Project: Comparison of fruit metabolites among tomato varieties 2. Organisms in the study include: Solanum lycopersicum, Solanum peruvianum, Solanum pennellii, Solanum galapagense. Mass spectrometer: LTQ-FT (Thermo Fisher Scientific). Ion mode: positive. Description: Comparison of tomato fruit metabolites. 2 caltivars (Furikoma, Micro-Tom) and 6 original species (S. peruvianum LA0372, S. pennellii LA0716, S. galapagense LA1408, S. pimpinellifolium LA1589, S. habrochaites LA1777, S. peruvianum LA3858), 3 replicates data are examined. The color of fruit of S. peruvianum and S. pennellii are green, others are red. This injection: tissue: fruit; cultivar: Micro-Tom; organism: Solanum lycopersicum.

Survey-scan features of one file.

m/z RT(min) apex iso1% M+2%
222.097 6.30 6.2e4 - -
421.156 6.30 3.1e4 - -
385.134 6.30 2.4e4 - -
535.187 6.30 1.8e4 - -
611.286 6.30 1.7e4 - -
667.217 6.30 9.9e3 - -
427.095 6.33 3.5e4 - -
533.218 6.36 3.7e4 - -
219.027 6.36 3.5e4 - -
446.187 6.36 3.1e4 - -
279.048 6.36 1.5e4 - -
249.037 6.38 1.9e4 - -
405.009 6.38 1.4e4 - -
385.092 6.41 1.5e4 - -
441.100 6.44 2.4e4 - -
286.091 6.46 6.3e4 - -
476.161 6.46 5.6e4 18 -
476.197 6.46 4.3e4 - -
276.119 6.46 3.3e4 - -
379.039 6.49 4.4e4 - -
783.216 6.49 3.6e4 - -
1044.383 6.49 3.3e4 - -
251.076 6.49 2.6e4 - -
818.277 6.49 2.3e4 - -
489.193 6.49 1.3e4 - -
490.170 6.52 4.9e4 - -
523.187 6.52 4.1e4 - -
1065.312 6.52 4.0e4 - -
364.269 6.52 3.5e4 - -
157.097 6.52 3.2e4 - -
148.060 6.52 2.4e4 - -
449.150 6.52 2.1e4 - -
360.154 6.52 8.9e3 - -
325.109 6.55 4.0e4 - -
610.201 6.55 3.0e4 51 -
685.226 6.55 2.3e4 - -
378.040 6.55 2.1e4 - -
678.164 6.57 3.3e4 - -
336.048 6.57 2.6e4 - -
268.085 6.57 2.4e4 - -
